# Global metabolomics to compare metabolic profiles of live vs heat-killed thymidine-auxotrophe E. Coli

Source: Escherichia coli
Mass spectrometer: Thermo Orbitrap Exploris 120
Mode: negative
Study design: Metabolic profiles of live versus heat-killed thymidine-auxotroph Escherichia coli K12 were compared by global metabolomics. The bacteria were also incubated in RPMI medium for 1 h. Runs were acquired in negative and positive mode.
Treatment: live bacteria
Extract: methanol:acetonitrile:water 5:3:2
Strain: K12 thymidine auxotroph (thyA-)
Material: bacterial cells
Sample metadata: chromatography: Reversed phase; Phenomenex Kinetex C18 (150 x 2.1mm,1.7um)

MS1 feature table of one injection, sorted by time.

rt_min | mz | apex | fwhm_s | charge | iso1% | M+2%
2.26 | 166.994 | 4.1e5 | 5 | - | - | -
2.26 | 471.264 | 3.8e5 | 16 | - | - | -
2.26 | 522.391 | 3.6e5 | 4 | - | - | -
2.26 | 689.575 | 3.3e5 | 2 | - | - | -
2.26 | 551.363 | 3.2e5 | 11 | - | - | -
2.26 | 65.015 | 3.1e5 | 6 | - | - | -
2.26 | 740.636 | 2.9e5 | 17 | - | - | -
2.26 | 93.824 | 2.9e5 | 4 | - | - | -
2.26 | 527.450 | 2.8e5 | 2 | - | - | -
2.26 | 613.033 | 1.7e5 | 2 | - | - | -
2.26 | 118.927 | 5.6e5 | 14 | - | - | -
2.26 | 418.344 | 3.7e5 | 8 | - | - | -
2.26 | 435.164 | 3.5e5 | 10 | - | - | -
2.26 | 341.270 | 2.9e5 | 2 | - | - | -
2.26 | 461.349 | 2.8e5 | 8 | - | - | -
2.26 | 380.247 | 2.3e5 | 8 | - | - | -
2.26 | 427.191 | 1.6e5 | 2 | - | - | -
2.26 | 846.639 | 1.3e5 | 2 | - | - | -
2.27 | 779.518 | 4.5e5 | 1 | - | - | -
2.27 | 704.594 | 3.0e5 | 9 | - | - | -
2.27 | 457.212 | 3.0e5 | 14 | - | - | -
2.27 | 561.438 | 2.4e5 | 6 | - | - | -
2.27 | 97.579 | 1.9e5 | 9 | - | - | -
2.27 | 393.223 | 1.9e5 | 6 | - | - | -
2.27 | 518.263 | 1.9e5 | 3 | - | - | -
2.27 | 507.191 | 1.3e5 | 1 | - | - | -
2.27 | 677.449 | 4.6e5 | 6 | 1 | 50 | -
2.27 | 663.425 | 4.4e5 | 2 | 1 | 48 | -
2.27 | 611.329 | 3.8e5 | 12 | - | - | -
2.27 | 723.612 | 2.9e5 | 5 | - | - | -
2.27 | 87.009 | 2.7e5 | 7 | - | - | -
2.27 | 642.576 | 2.4e5 | 7 | - | - | -
2.27 | 669.298 | 1.8e5 | 5 | - | - | -
2.27 | 221.155 | 1.7e5 | 2 | - | - | -
2.27 | 586.532 | 1.6e5 | 2 | - | - | -
2.28 | 433.167 | 7.1e5 | 9 | - | - | -
2.28 | 604.462 | 6.7e5 | 2 | 1 | 43 | -
2.28 | 241.073 | 5.1e5 | 7 | - | - | -
2.28 | 595.450 | 4.7e5 | 2 | - | - | -
2.28 | 395.239 | 4.5e5 | 6 | - | - | -
2.28 | 714.508 | 2.4e5 | 17 | - | - | -
2.28 | 596.348 | 2.1e5 | 13 | - | - | -
2.28 | 751.641 | 2.0e5 | 5 | - | - | -
2.28 | 491.360 | 3.5e5 | 8 | - | - | -
2.28 | 378.301 | 2.6e5 | 7 | - | - | -
2.28 | 780.573 | 1.6e5 | 2 | - | - | -
2.28 | 495.318 | 1.4e5 | 2 | - | - | -
2.28 | 482.334 | 1.4e5 | 3 | - | - | -
2.28 | 703.599 | 7.2e5 | 8 | - | - | -
2.28 | 735.619 | 2.6e5 | 6 | - | - | -
2.28 | 77.955 | 2.4e5 | 14 | - | - | -
2.28 | 368.248 | 2.0e5 | 4 | - | - | -
2.28 | 149.995 | 1.3e5 | 2 | - | - | -
2.28 | 99.926 | 1.1e5 | 4 | - | - | -
2.29 | 155.002 | 4.9e5 | 14 | - | - | -
2.29 | 481.302 | 4.8e5 | 11 | - | - | -
2.29 | 365.249 | 4.5e5 | 4 | - | - | -
2.29 | 423.112 | 4.4e5 | 2 | - | - | -
2.29 | 455.277 | 3.6e5 | 7 | - | - | -
2.29 | 721.604 | 2.4e5 | 8 | - | - | -
2.29 | 499.251 | 1.6e5 | 2 | - | - | -
2.29 | 535.349 | 1.5e5 | 2 | - | - | -
2.29 | 422.152 | 4.3e5 | 3 | - | - | -
2.29 | 93.021 | 2.8e5 | 7 | - | - | -
2.29 | 285.244 | 2.5e5 | 2 | - | - | -
2.29 | 737.625 | 1.9e5 | 7 | - | - | -
2.29 | 516.391 | 1.8e5 | 4 | - | - | -
2.29 | 309.174 | 1.7e5 | 5 | - | - | -
2.29 | 72.993 | 1.4e5 | 4 | - | - | -
2.30 | 690.508 | 6.9e5 | 12 | - | - | -
2.30 | 408.269 | 4.7e5 | 4 | - | - | -
2.30 | 402.141 | 4.5e5 | 1 | - | - | -
2.30 | 478.294 | 3.1e5 | 6 | - | - | -
2.30 | 419.133 | 1.7e5 | 2 | - | - | -
2.30 | 539.326 | 3.9e5 | 12 | - | - | -
2.30 | 718.530 | 3.3e5 | 8 | - | - | -
2.30 | 701.540 | 2.5e5 | 9 | - | - | -
2.30 | 629.107 | 2.0e5 | 3 | - | - | -
2.30 | 216.854 | 1.5e5 | 2 | - | - | -
2.30 | 434.168 | 1.4e5 | 4 | - | - | -
2.31 | 437.128 | 6.1e5 | 3 | - | - | -
2.31 | 452.278 | 5.8e5 | 4 | 1 | 25 | -
2.31 | 369.268 | 5.0e5 | 6 | - | - | -
2.31 | 326.188 | 3.5e5 | 12 | - | - | -
2.31 | 83.025 | 1.9e5 | 2 | - | - | -
2.31 | 625.213 | 1.5e5 | 2 | - | - | -
2.31 | 415.211 | 5.9e5 | 16 | - | - | -
2.31 | 199.170 | 4.5e5 | 2 | - | - | -
2.31 | 381.241 | 3.5e5 | 16 | - | - | -
2.31 | 375.310 | 3.1e5 | 3 | - | - | -
2.31 | 803.436 | 2.7e5 | 7 | - | - | -
2.31 | 669.298 | 1.9e5 | 2 | - | - | -
2.31 | 758.526 | 1.8e5 | 1 | - | - | -
2.31 | 725.622 | 1.6e5 | 10 | - | - | -
2.31 | 545.209 | 1.5e5 | 6 | - | - | -
2.31 | 93.001 | 1.4e5 | 2 | - | - | -
2.32 | 585.529 | 4.0e5 | 11 | - | - | -
2.32 | 185.028 | 3.9e5 | 13 | - | - | -
2.32 | 443.222 | 3.6e5 | 18 | - | - | -
2.32 | 623.215 | 3.4e5 | 2 | - | - | -
2.32 | 471.274 | 3.4e5 | 16 | - | - | -
2.32 | 419.169 | 3.4e5 | 10 | - | - | -
2.32 | 443.268 | 2.4e5 | 6 | - | - | -
2.32 | 103.040 | 2.4e5 | 11 | - | - | -
2.32 | 745.502 | 2.2e5 | 2 | - | - | -
2.32 | 732.439 | 1.7e5 | 5 | - | - | -
2.32 | 112.015 | 1.4e5 | 4 | - | - | -
2.32 | 85.294 | 1.3e5 | 5 | - | - | -
2.32 | 493.170 | 1.3e5 | 4 | - | - | -
2.32 | 612.331 | 1.3e5 | 4 | - | - | -
2.32 | 383.257 | 5.6e5 | 20 | - | - | -
2.32 | 760.467 | 4.5e5 | 2 | 1 | 51 | -
2.32 | 537.383 | 4.2e5 | 8 | - | - | -
2.32 | 619.480 | 3.5e5 | 2 | - | - | -
2.32 | 780.519 | 3.3e5 | 1 | - | - | -
2.32 | 425.071 | 2.8e5 | 2 | - | - | -
2.32 | 78.168 | 2.0e5 | 15 | - | - | -
2.32 | 757.557 | 1.7e5 | 2 | - | - | -
2.32 | 739.632 | 1.4e5 | 4 | - | - | -
2.32 | 592.338 | 1.4e5 | 3 | - | - | -
2.32 | 759.509 | 1.3e5 | 1 | - | - | -
2.32 | 367.285 | 2.6e5 | 4 | - | - | -
2.32 | 187.098 | 2.1e5 | 5 | - | - | -
2.32 | 518.281 | 2.0e5 | 3 | - | - | -
2.32 | 343.181 | 1.8e5 | 1 | - | - | -
2.32 | 587.324 | 1.7e5 | 4 | - | - | -
2.32 | 522.391 | 1.6e5 | 2 | - | - | -
2.32 | 472.258 | 1.5e5 | 4 | - | - | -
2.32 | 473.270 | 1.4e5 | 1 | - | - | -
2.33 | 365.249 | 5.3e5 | 4 | - | - | -
2.33 | 112.999 | 2.4e5 | 12 | - | - | -
2.33 | 341.160 | 2.4e5 | 4 | - | - | -
2.33 | 171.832 | 2.0e5 | 4 | - | - | -
2.33 | 276.058 | 1.8e5 | 4 | - | - | -
2.33 | 127.341 | 1.5e5 | 5 | - | - | -
2.33 | 91.816 | 1.3e5 | 2 | - | - | -
2.33 | 517.261 | 6.1e5 | 22 | - | - | -
2.33 | 604.959 | 3.5e5 | 2 | - | - | -
2.33 | 691.511 | 3.1e5 | 4 | - | - | -
2.33 | 753.648 | 2.4e5 | 16 | - | - | -
2.33 | 400.255 | 2.1e5 | 5 | - | - | -
2.33 | 125.900 | 2.0e5 | 4 | - | - | -
2.33 | 409.271 | 1.5e5 | 2 | - | - | -
2.34 | 665.317 | 4.7e5 | 7 | - | - | -
2.34 | 738.629 | 4.2e5 | 19 | - | - | -
2.34 | 802.433 | 4.2e5 | 4 | - | - | -
2.34 | 565.245 | 4.1e5 | 19 | 1 | 46 | -
2.34 | 413.231 | 3.9e5 | 11 | - | - | -
2.34 | 729.527 | 3.5e5 | 21 | - | - | -
2.34 | 509.386 | 3.3e5 | 3 | - | - | -
2.34 | 564.250 | 3.3e5 | 3 | - | - | -
2.34 | 448.239 | 3.0e5 | 4 | - | - | -
2.34 | 667.314 | 2.9e5 | 3 | - | - | -
2.34 | 760.512 | 1.9e5 | 1 | - | - | -
2.34 | 755.654 | 1.5e5 | 4 | - | - | -
2.34 | 146.997 | 1.5e5 | 3 | - | - | -
2.34 | 351.213 | 1.5e5 | 4 | - | - | -
2.34 | 128.010 | 3.6e5 | 11 | - | - | -
2.34 | 501.230 | 2.6e5 | 18 | - | - | -
2.34 | 171.103 | 1.9e5 | 3 | - | - | -
2.34 | 80.002 | 1.9e5 | 6 | - | - | -
2.34 | 110.811 | 1.6e5 | 2 | - | - | -
2.34 | 392.284 | 1.4e5 | 3 | - | - | -
2.34 | 241.217 | 9.0e4 | 2 | - | - | -
2.35 | 681.553 | 5.6e5 | 8 | - | - | -
2.35 | 734.615 | 2.0e5 | 8 | - | - | -
2.35 | 147.019 | 1.6e5 | 5 | - | - | -
2.35 | 761.497 | 3.9e5 | 3 | - | - | -
2.35 | 375.278 | 2.9e5 | 2 | - | - | -
2.35 | 548.425 | 1.4e5 | 1 | - | - | -
2.35 | 751.587 | 1.3e5 | 1 | - | - | -
2.35 | 650.306 | 1.2e5 | 5 | - | - | -
2.35 | 624.217 | 9.8e4 | 2 | - | - | -
2.36 | 389.286 | 2.8e5 | 2 | - | - | -
2.36 | 595.372 | 1.6e5 | 3 | - | - | -
2.36 | 201.957 | 1.6e5 | 1 | - | - | -
2.36 | 134.897 | 2.4e5 | 2 | - | - | -
2.36 | 99.926 | 1.8e5 | 3 | - | - | -
2.36 | 353.032 | 1.5e5 | 5 | - | - | -
2.37 | 365.250 | 7.0e5 | 5 | - | - | -
2.37 | 135.945 | 5.3e5 | 8 | - | - | -
2.37 | 78.057 | 4.9e5 | 22 | - | - | -
2.37 | 426.188 | 4.4e5 | 2 | - | - | -
2.37 | 91.317 | 3.2e5 | 8 | - | - | -
2.37 | 293.180 | 2.7e5 | 9 | - | - | -
2.37 | 666.319 | 2.6e5 | 10 | - | - | -
2.37 | 518.263 | 2.4e5 | 13 | - | - | -
2.37 | 118.933 | 2.3e5 | 7 | - | - | -
2.37 | 723.611 | 2.1e5 | 9 | - | - | -
2.37 | 757.558 | 1.7e5 | 2 | - | - | -
2.37 | 791.403 | 1.6e5 | 2 | - | - | -
2.37 | 138.890 | 1.6e5 | 2 | - | - | -
2.37 | 661.376 | 1.5e5 | 4 | - | - | -
2.37 | 368.249 | 1.5e5 | 4 | - | - | -
2.37 | 278.055 | 1.2e5 | 2 | - | - | -
2.37 | 399.252 | 7.3e5 | 18 | - | - | -
2.37 | 205.160 | 5.7e5 | 1 | - | - | -
2.37 | 335.021 | 2.9e5 | 6 | - | - | -
2.37 | 488.271 | 2.8e5 | 5 | - | - | -
2.37 | 524.218 | 2.7e5 | 14 | - | - | -
